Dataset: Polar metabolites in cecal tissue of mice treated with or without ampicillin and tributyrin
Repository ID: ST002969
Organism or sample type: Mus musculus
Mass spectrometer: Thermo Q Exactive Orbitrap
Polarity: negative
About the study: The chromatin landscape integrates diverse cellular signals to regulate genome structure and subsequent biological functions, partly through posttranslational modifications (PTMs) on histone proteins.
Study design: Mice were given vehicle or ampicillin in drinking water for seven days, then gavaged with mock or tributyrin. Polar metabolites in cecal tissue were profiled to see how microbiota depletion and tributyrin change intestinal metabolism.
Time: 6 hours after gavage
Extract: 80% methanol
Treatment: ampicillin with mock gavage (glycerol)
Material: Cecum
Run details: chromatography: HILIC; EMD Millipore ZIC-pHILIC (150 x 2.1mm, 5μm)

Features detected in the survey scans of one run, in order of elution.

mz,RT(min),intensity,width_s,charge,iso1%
61.008,6.59,1.4e5,8,-,-
257.078,6.59,5.5e4,15,-,-
93.009,6.59,5.2e4,10,-,-
247.119,6.59,4.7e4,25,-,-
137.036,6.62,1.3e5,15,-,-
233.013,6.62,4.0e4,21,-,-
553.302,6.63,1.2e5,19,1,36
526.296,6.63,8.3e4,31,1,33
544.308,6.63,5.1e4,46,1,29
147.067,6.66,1.9e5,43,-,-
131.036,6.66,1.1e5,10,-,-
72.992,6.66,1.0e5,17,-,-
235.118,6.66,5.0e4,29,-,-
295.609,6.66,3.7e4,17,2,40
178.051,6.69,4.2e4,21,-,-
93.009,6.72,7.3e4,8,-,-
60.977,6.75,1.4e5,31,-,-
149.047,6.75,1.2e5,23,-,-
152.047,6.75,5.5e4,14,-,-
162.078,6.75,5.4e4,17,-,-
202.073,6.75,4.4e4,23,-,-
117.020,6.75,4.0e4,8,-,-
164.083,6.75,3.7e4,16,-,-
111.009,6.78,2.9e5,18,-,-
94.981,6.78,1.6e5,127,-,-
61.008,6.78,1.4e5,12,-,-
72.990,6.82,1.7e5,21,-,-
135.988,6.82,7.9e4,23,-,-
253.051,6.82,4.7e4,18,-,-
759.289,6.82,1.1e5,21,1,44
186.113,6.85,1.6e5,29,-,-
114.936,6.85,1.4e5,16,-,-
203.002,6.85,4.9e4,21,-,-
554.284,6.86,9.4e4,64,1,28
279.127,6.88,4.4e4,16,-,-
120.057,6.91,3.6e5,8,-,-
134.036,6.91,3.5e5,8,-,-
131.036,6.91,3.2e5,8,-,-
136.052,6.91,3.2e5,8,-,-
133.052,6.91,3.1e5,8,-,-
130.041,6.91,3.1e5,8,-,-
118.041,6.91,2.9e5,8,-,-
148.052,6.91,2.8e5,8,-,-
159.068,6.91,2.7e5,8,-,-
157.052,6.91,2.6e5,8,-,-
122.036,6.91,2.5e5,8,-,-
171.068,6.91,2.5e5,8,-,-
105.046,6.91,2.2e5,8,-,-
116.929,6.91,2.1e5,87,-,-
150.067,6.91,2.1e5,8,-,-
80.965,6.91,2.1e5,25,-,-
186.078,6.91,2.0e5,8,-,-
163.063,6.91,2.0e5,8,-,-
108.020,6.91,2.0e5,8,-,-
72.991,6.91,1.7e5,10,-,-
81.046,6.91,1.7e5,8,-,-
108.057,6.91,1.6e5,8,-,-
90.010,6.91,1.6e5,8,-,-
96.057,6.91,1.5e5,8,-,-
134.072,6.91,1.3e5,19,-,-
173.083,6.91,1.3e5,8,-,-
144.057,6.91,1.3e5,8,-,-
162.067,6.91,1.2e5,8,-,-
121.041,6.91,1.2e5,8,-,-
175.062,6.91,1.2e5,8,-,-
114.020,6.91,1.2e5,39,-,-
116.025,6.91,1.1e5,6,-,-
177.078,6.91,1.1e5,8,-,-
172.063,6.91,1.1e5,6,-,-
198.078,6.91,1.1e5,8,-,-
146.072,6.91,1.0e5,8,-,-
135.068,6.91,9.4e4,8,-,-
213.089,6.91,9.0e4,8,-,-
104.026,6.91,8.2e4,6,-,-
161.083,6.91,8.1e4,6,-,-
135.031,6.91,8.1e4,8,-,-
146.036,6.91,7.8e4,8,-,-
119.061,6.91,7.7e4,8,-,-
173.046,6.91,7.7e4,14,-,-
160.063,6.91,7.7e4,8,-,-
189.078,6.91,7.5e4,8,-,-
94.041,6.91,7.3e4,8,-,-
190.073,6.91,7.2e4,8,-,-
191.057,6.91,7.2e4,8,-,-
164.047,6.91,6.9e4,8,-,-
162.078,6.91,6.7e4,8,-,-
84.020,6.91,6.3e4,6,-,-
158.072,6.91,6.1e4,6,-,-
120.020,6.91,6.0e4,6,-,-
225.089,6.91,6.0e4,6,-,-
139.051,6.91,5.8e4,18,-,-
97.005,6.91,5.7e4,6,-,-
138.031,6.91,5.6e4,19,-,-
100.041,6.91,5.4e4,23,-,-
110.044,6.91,5.1e4,8,-,-
174.078,6.91,5.0e4,8,-,-
160.052,6.91,5.0e4,6,-,-
133.041,6.91,5.0e4,6,-,-
216.089,6.91,4.8e4,6,-,-
158.047,6.91,4.7e4,6,-,-
